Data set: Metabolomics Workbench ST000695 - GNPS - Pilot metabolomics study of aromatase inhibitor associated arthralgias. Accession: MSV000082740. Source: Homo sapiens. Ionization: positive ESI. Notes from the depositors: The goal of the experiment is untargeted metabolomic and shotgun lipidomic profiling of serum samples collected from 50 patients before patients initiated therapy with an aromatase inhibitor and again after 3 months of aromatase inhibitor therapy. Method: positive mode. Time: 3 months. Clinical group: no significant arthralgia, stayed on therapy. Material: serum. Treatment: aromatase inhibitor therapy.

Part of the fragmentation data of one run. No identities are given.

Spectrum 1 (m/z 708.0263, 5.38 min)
708.030 (100) / 678.488 (6) / 648.490 (15) / 524.517 (6) / 524.494 (27) / 494.490 (8) / 492.459 (4) / 280.261 (7) / 184.075 (41) / 86.094 (1)

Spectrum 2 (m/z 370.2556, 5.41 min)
370.258 (100) / 361.249 (24) / 262.253 (12) / 198.967 (2) / 162.946 (17)

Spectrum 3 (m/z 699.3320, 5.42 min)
697.523 (54) / 682.399 (53) / 654.448 (74) / 653.442 (45) / 639.443 (29) / 516.449 (33) / 515.460 (33) / 514.456 (55) / 184.071 (100) / 119.084 (33)

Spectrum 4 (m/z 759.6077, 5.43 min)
759.604 (24) / 701.558 (100) / 184.073 (29)

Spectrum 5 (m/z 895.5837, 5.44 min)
895.584 (18) / 701.554 (100) / 184.073 (15)

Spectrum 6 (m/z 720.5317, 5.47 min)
720.533 (100) / 690.998 (5) / 680.442 (2) / 680.409 (1) / 621.344 (39) / 518.490 (7) / 500.482 (8) / 461.783 (2) / 415.169 (1) / 184.072 (4)

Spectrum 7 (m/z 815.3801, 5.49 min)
724.533 (6) / 721.035 (9) / 673.108 (7) / 626.529 (7) / 621.348 (15) / 621.038 (10) / 580.339 (9) / 362.170 (15) / 195.034 (100) / 116.969 (6)

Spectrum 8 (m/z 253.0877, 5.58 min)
253.090 (10) / 195.036 (100) / 152.989 (3) / 134.979 (5) / 116.968 (64) / 114.953 (2) / 59.063 (41)

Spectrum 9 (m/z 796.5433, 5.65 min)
796.542 (100) / 737.461 (13) / 711.540 (9) / 652.486 (1) / 652.462 (2) / 613.477 (11) / 591.488 (1) / 528.484 (1) / 465.233 (2) / 184.073 (2)

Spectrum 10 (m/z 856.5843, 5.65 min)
856.583 (100) / 839.559 (9) / 798.602 (10) / 798.560 (26) / 579.525 (34) / 578.528 (18) / 577.527 (5) / 577.516 (3) / 542.296 (3) / 184.073 (6)

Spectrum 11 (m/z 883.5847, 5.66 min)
883.593 (27) / 689.557 (100) / 184.073 (20)

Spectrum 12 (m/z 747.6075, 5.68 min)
747.601 (100) / 729.600 (4) / 689.558 (98) / 195.034 (2) / 184.074 (52)

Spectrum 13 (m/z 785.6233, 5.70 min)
768.555 (4) / 727.576 (100) / 726.496 (5) / 723.527 (2) / 652.470 (3) / 602.486 (5) / 220.176 (21) / 219.173 (37) / 185.075 (5) / 184.073 (56)

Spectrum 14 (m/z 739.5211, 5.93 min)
739.526 (100) / 704.586 (12) / 703.575 (5) / 598.493 (18) / 598.477 (10) / 556.508 (15) / 502.484 (3) / 311.263 (2) / 184.073 (37) / 125.000 (5)

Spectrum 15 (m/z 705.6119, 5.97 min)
703.317 (3) / 687.566 (4) / 186.078 (14) / 185.077 (33) / 184.074 (100) / 125.001 (2)

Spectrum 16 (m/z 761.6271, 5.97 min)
761.630 (12) / 703.573 (100) / 184.073 (23)

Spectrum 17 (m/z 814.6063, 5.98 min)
814.604 (19) / 756.553 (100) / 184.073 (12)

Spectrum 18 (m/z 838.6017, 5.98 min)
838.606 (18) / 780.554 (100) / 184.073 (12)

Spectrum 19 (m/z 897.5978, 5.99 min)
897.603 (19) / 703.575 (100) / 184.073 (17)

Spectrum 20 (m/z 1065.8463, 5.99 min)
1065.844 (36) / 726.581 (3) / 725.553 (60) / 704.572 (6) / 703.573 (100) / 666.504 (3) / 666.480 (9) / 666.456 (3) / 542.498 (6) / 184.075 (14)

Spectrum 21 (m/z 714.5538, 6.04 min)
703.573 (100) / 666.479 (39) / 573.487 (87) / 542.489 (24) / 520.502 (2) / 184.073 (38)

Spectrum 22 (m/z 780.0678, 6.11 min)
756.557 (3) / 720.457 (11) / 596.478 (11) / 595.472 (3) / 184.073 (100)

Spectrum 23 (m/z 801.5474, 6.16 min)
801.551 (100) / 784.525 (5) / 784.497 (3) / 756.555 (2) / 743.547 (2) / 728.452 (2) / 618.525 (2) / 502.326 (4) / 219.174 (42) / 184.075 (9)

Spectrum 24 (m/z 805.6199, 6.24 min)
805.618 (100) / 802.996 (1) / 787.602 (1) / 785.582 (1) / 782.566 (4) / 746.483 (4) / 622.487 (5) / 621.488 (1) / 600.504 (1) / 184.074 (27)

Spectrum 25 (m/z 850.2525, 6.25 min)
850.250 (100) / 815.189 (7) / 519.142 (5) / 503.099 (5) / 445.123 (17) / 429.082 (11) / 371.103 (29) / 355.072 (32) / 341.018 (11) / 281.051 (7)

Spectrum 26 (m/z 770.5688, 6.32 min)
770.569 (100) / 758.567 (1) / 753.551 (4) / 581.541 (52) / 580.536 (12) / 579.532 (8) / 184.073 (22)

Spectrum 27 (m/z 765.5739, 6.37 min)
624.505 (100) / 623.499 (8) / 580.536 (6) / 579.532 (13) / 184.074 (3)

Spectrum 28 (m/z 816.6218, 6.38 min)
816.614 (18) / 758.567 (100) / 184.073 (13)

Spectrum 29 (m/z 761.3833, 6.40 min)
187.079 (2) / 186.078 (22) / 185.077 (35) / 184.074 (100) / 125.000 (3)

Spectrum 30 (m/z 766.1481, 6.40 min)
758.586 (16) / 758.554 (37) / 756.549 (24) / 732.548 (41) / 625.503 (40) / 624.504 (100) / 623.489 (10) / 580.535 (17) / 579.524 (18) / 184.073 (65)

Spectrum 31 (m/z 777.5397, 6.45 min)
777.543 (100) / 759.574 (2) / 758.569 (10) / 737.447 (3) / 649.423 (6) / 637.425 (1) / 575.500 (4) / 502.330 (11) / 478.330 (10) / 184.073 (5)

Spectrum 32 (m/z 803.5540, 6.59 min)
803.560 (100) / 784.583 (10) / 782.562 (5) / 758.570 (6) / 662.423 (3) / 601.519 (4) / 528.347 (4) / 504.346 (5) / 502.331 (6) / 184.073 (9)

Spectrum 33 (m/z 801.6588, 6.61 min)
798.581 (4) / 796.588 (3) / 785.578 (7) / 784.582 (100) / 783.633 (3) / 772.588 (3) / 758.566 (7) / 463.332 (6) / 219.173 (9) / 184.074 (54)

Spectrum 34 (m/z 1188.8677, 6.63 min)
1188.859 (6) / 809.588 (22) / 808.582 (46) / 807.574 (5) / 786.592 (6) / 785.589 (48) / 784.582 (100) / 759.573 (4) / 758.571 (6) / 184.074 (9)

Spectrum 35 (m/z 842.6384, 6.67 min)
842.637 (15) / 784.584 (100) / 184.073 (11)

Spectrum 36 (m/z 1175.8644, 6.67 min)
809.586 (19) / 808.583 (33) / 785.585 (43) / 784.583 (100) / 782.573 (12) / 767.576 (14) / 766.568 (25) / 759.572 (19) / 758.566 (39) / 184.072 (15)

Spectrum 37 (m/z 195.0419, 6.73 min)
152.990 (2) / 134.979 (5) / 116.968 (100) / 114.952 (5) / 88.938 (12)

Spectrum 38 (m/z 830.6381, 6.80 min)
830.641 (30) / 772.584 (100) / 771.488 (5) / 647.498 (4) / 184.073 (14)

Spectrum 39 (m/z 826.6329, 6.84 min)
826.641 (37) / 768.587 (100) / 184.073 (14)

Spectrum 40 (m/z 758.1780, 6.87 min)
739.607 (2) / 184.073 (100) / 125.000 (2)

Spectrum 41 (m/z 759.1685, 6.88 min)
185.076 (8) / 184.073 (100) / 125.000 (3)

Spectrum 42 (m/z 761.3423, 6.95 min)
759.142 (3) / 185.076 (17) / 184.073 (100) / 125.000 (4) / 86.098 (2)

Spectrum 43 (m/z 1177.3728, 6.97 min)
1177.366 (54) / 834.602 (26) / 810.594 (70) / 786.581 (20) / 784.575 (21) / 782.563 (27) / 761.584 (25) / 760.577 (100) / 758.570 (23) / 184.072 (19)

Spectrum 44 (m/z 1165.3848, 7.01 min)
811.602 (7) / 810.604 (65) / 787.603 (18) / 786.603 (100) / 782.550 (7) / 761.587 (14) / 760.587 (97) / 758.569 (28) / 734.583 (9) / 184.073 (22)

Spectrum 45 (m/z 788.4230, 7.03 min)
786.065 (2) / 186.077 (9) / 185.076 (30) / 184.073 (100) / 125.000 (3)

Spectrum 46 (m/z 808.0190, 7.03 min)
788.603 (26) / 787.602 (100) / 786.598 (88) / 185.075 (5) / 184.073 (48)

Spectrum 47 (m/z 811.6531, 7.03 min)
808.996 (13) / 525.370 (3) / 185.075 (40) / 184.073 (100) / 125.000 (6) / 86.097 (2)

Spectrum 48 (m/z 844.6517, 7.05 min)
844.647 (17) / 786.598 (100) / 184.073 (11)

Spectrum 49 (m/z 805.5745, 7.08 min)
805.574 (100) / 787.604 (4) / 786.594 (14) / 782.576 (3) / 765.465 (3) / 663.440 (4) / 603.530 (4) / 506.360 (6) / 502.330 (8) / 184.073 (10)

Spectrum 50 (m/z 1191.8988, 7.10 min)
1191.885 (5) / 811.601 (26) / 810.597 (52) / 809.585 (4) / 808.579 (3) / 788.606 (4) / 787.601 (51) / 786.599 (100) / 184.073 (9)

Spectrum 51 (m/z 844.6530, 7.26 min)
844.648 (19) / 786.599 (100) / 184.073 (10)

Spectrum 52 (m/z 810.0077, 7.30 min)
791.651 (3) / 789.616 (5) / 788.607 (8) / 787.600 (9) / 786.606 (5) / 750.511 (10) / 626.520 (8) / 604.539 (2) / 185.076 (2) / 184.073 (100)

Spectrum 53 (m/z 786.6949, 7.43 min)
784.118 (9) / 768.643 (11) / 185.075 (33) / 184.073 (100) / 125.000 (6) / 86.098 (2)

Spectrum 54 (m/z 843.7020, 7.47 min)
843.697 (18) / 785.649 (100) / 785.578 (3) / 184.074 (18)

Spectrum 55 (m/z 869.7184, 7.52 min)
869.716 (14) / 811.665 (100) / 811.593 (5) / 184.073 (15)

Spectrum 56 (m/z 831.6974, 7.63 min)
831.692 (100) / 773.646 (48) / 184.073 (29)

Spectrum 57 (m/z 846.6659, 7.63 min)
846.659 (27) / 788.613 (100) / 184.073 (10)

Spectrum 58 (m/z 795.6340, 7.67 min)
795.627 (100) / 793.084 (1) / 736.558 (24) / 612.565 (13) / 184.072 (3)

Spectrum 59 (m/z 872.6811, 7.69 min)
814.628 (100) / 184.073 (11)

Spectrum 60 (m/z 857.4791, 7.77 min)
857.478 (38) / 799.665 (100) / 195.035 (16) / 184.073 (19)

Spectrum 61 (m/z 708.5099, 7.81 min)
708.512 (100) / 667.233 (41) / 663.508 (3) / 663.453 (58) / 655.406 (2) / 607.390 (29) / 551.332 (16) / 551.310 (7) / 495.259 (12) / 409.287 (4)

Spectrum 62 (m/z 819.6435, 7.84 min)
819.653 (100) / 813.687 (3) / 813.650 (1) / 790.118 (2) / 761.585 (40) / 760.641 (1) / 760.607 (1) / 760.575 (3) / 760.534 (2) / 184.073 (16)

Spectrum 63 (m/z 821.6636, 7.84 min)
818.990 (3) / 763.603 (62) / 762.579 (100) / 638.581 (52) / 616.607 (2) / 184.075 (10)

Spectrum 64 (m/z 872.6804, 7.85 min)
814.682 (100) / 814.605 (3) / 813.683 (6) / 184.073 (15)

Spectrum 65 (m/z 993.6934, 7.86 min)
933.621 (5) / 799.664 (100) / 184.073 (13)

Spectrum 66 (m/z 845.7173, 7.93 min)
845.718 (15) / 787.664 (100) / 787.592 (3) / 184.073 (15)

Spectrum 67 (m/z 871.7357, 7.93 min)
871.733 (12) / 813.680 (100) / 184.073 (15)

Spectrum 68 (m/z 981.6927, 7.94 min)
981.693 (21) / 787.664 (100) / 184.073 (12)

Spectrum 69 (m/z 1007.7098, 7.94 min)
1007.711 (20) / 813.681 (100) / 184.073 (11)

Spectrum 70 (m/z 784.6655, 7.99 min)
784.658 (41) / 766.651 (100) / 725.504 (3) / 622.606 (6) / 604.599 (45) / 588.602 (2) / 586.586 (12) / 264.267 (19) / 236.238 (4) / 184.073 (35)

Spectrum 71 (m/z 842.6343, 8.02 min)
784.579 (100) / 783.570 (3) / 766.654 (7) / 604.601 (4) / 185.076 (4) / 184.073 (16)

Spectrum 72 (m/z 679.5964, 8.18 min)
679.598 (100) / 677.440 (1) / 677.398 (1) / 603.596 (1) / 59.063 (26)

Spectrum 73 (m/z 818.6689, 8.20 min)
813.674 (21) / 802.681 (5) / 801.678 (26) / 776.583 (9) / 764.575 (7) / 760.579 (100) / 652.594 (5) / 640.603 (4) / 185.076 (3) / 184.073 (38)

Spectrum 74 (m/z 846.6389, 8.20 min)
846.637 (100) / 788.667 (58) / 788.611 (69) / 787.661 (3) / 787.594 (5) / 787.557 (10) / 786.071 (2) / 663.559 (3) / 185.076 (2) / 184.073 (16)

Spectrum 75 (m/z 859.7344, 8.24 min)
859.728 (17) / 801.680 (100) / 184.073 (14)

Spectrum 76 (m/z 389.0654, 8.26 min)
389.064 (6) / 371.053 (20) / 195.035 (100) / 134.979 (3) / 116.968 (25)

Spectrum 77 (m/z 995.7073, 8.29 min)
995.706 (22) / 801.677 (100) / 184.073 (11)

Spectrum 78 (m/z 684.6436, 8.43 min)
684.643 (100) / 666.644 (29) / 666.624 (28) / 648.635 (21) / 648.610 (6) / 429.075 (12) / 392.391 (7) / 355.065 (1) / 195.037 (3) / 60.049 (3)

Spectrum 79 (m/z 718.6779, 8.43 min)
718.672 (100) / 184.072 (18) / 59.063 (7)

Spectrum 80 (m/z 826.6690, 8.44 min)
826.667 (100) / 815.700 (24) / 778.609 (5) / 768.588 (3) / 767.627 (1) / 767.603 (1) / 766.596 (1) / 654.621 (3) / 643.605 (1) / 184.074 (15)

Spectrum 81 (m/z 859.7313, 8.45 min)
859.725 (17) / 801.682 (100) / 184.073 (17)

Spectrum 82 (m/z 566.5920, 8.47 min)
566.599 (100) / 549.525 (4) / 372.071 (10) / 372.059 (40) / 196.041 (5) / 195.036 (22) / 116.965 (2) / 59.064 (12)

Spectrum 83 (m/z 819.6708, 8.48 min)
815.717 (21) / 815.687 (42) / 801.693 (30) / 797.695 (12) / 764.585 (29) / 761.587 (78) / 760.615 (11) / 186.077 (17) / 185.077 (18) / 184.072 (100)

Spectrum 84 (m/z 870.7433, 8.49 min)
870.742 (100) / 812.678 (14) / 812.622 (64) / 812.586 (13) / 811.572 (16) / 810.614 (4) / 794.671 (36) / 632.639 (13) / 185.071 (3) / 184.073 (20)

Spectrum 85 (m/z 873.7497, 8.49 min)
873.752 (13) / 815.699 (100) / 184.072 (15)

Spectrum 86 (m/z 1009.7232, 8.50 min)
1009.726 (23) / 815.697 (100) / 184.073 (10)

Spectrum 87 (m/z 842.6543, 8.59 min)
839.976 (4) / 824.692 (6) / 784.583 (36) / 630.618 (7) / 195.035 (100) / 185.077 (7) / 184.073 (68) / 116.969 (5)

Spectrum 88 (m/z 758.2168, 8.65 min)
758.217 (100) / 503.105 (10) / 429.088 (8) / 415.035 (4) / 355.068 (5) / 341.018 (5) / 299.063 (3) / 281.050 (12) / 221.084 (3) / 184.071 (5)

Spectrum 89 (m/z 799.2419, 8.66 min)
799.243 (100) / 781.664 (3) / 781.593 (4) / 760.586 (3) / 758.558 (3) / 605.076 (13) / 411.047 (31) / 217.018 (20) / 184.073 (7) / 59.062 (9)

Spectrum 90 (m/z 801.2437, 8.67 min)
801.238 (100) / 783.670 (3) / 783.075 (8) / 219.176 (4) / 217.018 (3) / 195.035 (7) / 185.073 (3) / 184.073 (95) / 125.000 (2) / 59.063 (10)

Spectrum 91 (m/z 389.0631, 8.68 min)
389.066 (7) / 371.055 (18) / 195.036 (100) / 134.979 (3) / 116.968 (24)

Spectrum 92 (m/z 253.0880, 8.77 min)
253.089 (12) / 195.036 (100) / 134.979 (6) / 116.968 (58) / 88.937 (2) / 59.063 (41)

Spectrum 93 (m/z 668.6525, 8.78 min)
668.652 (100) / 650.642 (27) / 649.623 (2) / 633.589 (6) / 632.627 (11) / 563.502 (2) / 339.285 (3) / 318.296 (6) / 300.290 (3) / 282.272 (4)

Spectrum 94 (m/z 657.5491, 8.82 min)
552.509 (94) / 524.477 (61) / 496.447 (45) / 468.410 (45) / 440.384 (100) / 439.371 (39) / 412.348 (59) / 384.322 (82) / 383.316 (90) / 370.303 (39)

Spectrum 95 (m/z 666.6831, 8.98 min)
666.680 (100) / 649.617 (2) / 648.648 (19) / 648.598 (2) / 631.573 (4) / 607.564 (5) / 369.347 (5) / 311.292 (3) / 264.271 (4) / 59.062 (12)

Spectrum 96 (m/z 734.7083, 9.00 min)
734.707 (100) / 699.703 (4) / 699.612 (3) / 635.659 (3) / 609.268 (3) / 601.533 (4) / 573.503 (3) / 437.352 (5) / 184.075 (22) / 59.065 (6)

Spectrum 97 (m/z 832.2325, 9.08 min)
832.237 (100) / 503.113 (4) / 429.086 (4) / 415.032 (2) / 355.069 (22) / 341.019 (2) / 299.060 (2) / 281.051 (7) / 221.084 (4) / 184.073 (4)

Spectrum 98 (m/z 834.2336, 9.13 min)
834.239 (100) / 650.582 (3) / 357.068 (10) / 356.069 (8) / 355.069 (11) / 341.009 (4) / 281.046 (4) / 222.089 (3) / 221.083 (3) / 184.073 (4)

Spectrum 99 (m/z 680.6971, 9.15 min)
680.699 (73) / 663.449 (100) / 662.672 (14) / 645.555 (6) / 607.382 (38) / 551.328 (37) / 495.261 (24) / 439.204 (9) / 369.346 (19) / 59.062 (9)

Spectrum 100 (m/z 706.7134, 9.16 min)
706.716 (100) / 671.592 (64) / 648.466 (16) / 647.538 (11) / 407.349 (20) / 385.347 (19) / 369.352 (64) / 367.332 (14) / 339.294 (13) / 184.073 (14)

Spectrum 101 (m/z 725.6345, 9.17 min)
725.633 (100) / 723.300 (2) / 666.485 (13) / 646.645 (1) / 553.500 (1) / 542.489 (9) / 411.031 (1) / 195.035 (1) / 60.063 (2) / 59.064 (12)

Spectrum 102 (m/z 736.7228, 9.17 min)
736.723 (100) / 719.581 (12) / 719.517 (4) / 701.571 (20) / 660.641 (4) / 576.502 (4) / 438.387 (3) / 431.283 (11) / 178.999 (6) / 59.063 (7)

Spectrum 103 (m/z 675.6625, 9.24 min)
675.664 (12) / 658.636 (3) / 640.626 (100) / 360.352 (36)

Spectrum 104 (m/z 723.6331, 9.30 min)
723.637 (100) / 706.502 (5) / 688.625 (11) / 688.478 (4) / 663.432 (4) / 660.653 (7) / 607.393 (3) / 335.215 (4) / 59.062 (12)

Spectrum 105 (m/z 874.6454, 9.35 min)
874.647 (100) / 680.617 (79) / 217.018 (35)

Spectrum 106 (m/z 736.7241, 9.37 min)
736.727 (100) / 701.567 (15) / 577.517 (22) / 549.487 (27) / 521.460 (15) / 493.426 (17) / 465.393 (24) / 463.379 (25) / 439.374 (16) / 437.356 (17)

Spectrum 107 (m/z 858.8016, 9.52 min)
841.688 (28) / 823.659 (3) / 763.503 (3) / 587.461 (4) / 575.499 (33) / 573.485 (8) / 571.469 (3) / 549.485 (40) / 547.470 (100) / 184.073 (3)

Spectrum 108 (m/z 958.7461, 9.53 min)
958.749 (100) / 941.733 (4) / 941.712 (6) / 839.488 (4) / 764.629 (2) / 661.489 (2) / 649.510 (10) / 647.505 (36) / 645.462 (4) / 613.480 (5)

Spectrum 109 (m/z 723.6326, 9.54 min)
723.630 (100) / 706.508 (11) / 195.034 (2) / 59.063 (27)

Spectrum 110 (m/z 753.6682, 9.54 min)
753.662 (100) / 672.225 (3) / 570.523 (15) / 482.430 (1) / 59.062 (7)

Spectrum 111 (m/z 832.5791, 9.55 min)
832.583 (100) / 815.753 (6) / 773.515 (18) / 649.516 (11) / 649.498 (6) / 603.535 (15) / 601.533 (7) / 521.461 (9) / 355.070 (5) / 184.073 (6)

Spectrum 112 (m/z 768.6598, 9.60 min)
768.655 (100) / 751.684 (16) / 751.626 (22) / 750.757 (21) / 709.528 (8) / 494.407 (14) / 329.322 (6) / 191.107 (7) / 184.072 (21) / 151.071 (7)

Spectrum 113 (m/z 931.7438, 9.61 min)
931.749 (100) / 846.688 (1) / 846.654 (2) / 59.062 (9)

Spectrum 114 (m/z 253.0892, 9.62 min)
253.090 (9) / 195.036 (100) / 152.989 (2) / 134.978 (5) / 116.968 (70) / 114.952 (2) / 88.937 (2) / 59.063 (40)

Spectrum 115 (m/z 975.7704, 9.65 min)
975.766 (100) / 958.685 (3) / 915.721 (3) / 850.530 (1) / 808.588 (3) / 781.610 (1) / 781.540 (17) / 59.061 (1)

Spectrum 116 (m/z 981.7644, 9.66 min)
981.771 (100) / 921.615 (4) / 787.668 (17) / 787.601 (91) / 786.596 (14) / 503.110 (4) / 355.067 (6) / 342.014 (4) / 184.071 (10) / 59.063 (3)

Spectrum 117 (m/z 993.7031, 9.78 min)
993.701 (52) / 848.694 (5) / 843.714 (12) / 672.519 (4) / 672.502 (6) / 648.500 (5) / 647.489 (7) / 369.348 (3) / 195.036 (100) / 116.966 (5)

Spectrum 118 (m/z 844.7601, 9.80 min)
827.698 (94) / 601.507 (35) / 599.492 (57) / 598.487 (34) / 573.476 (55) / 572.472 (41) / 549.475 (67) / 548.474 (65) / 547.463 (100) / 546.458 (69)
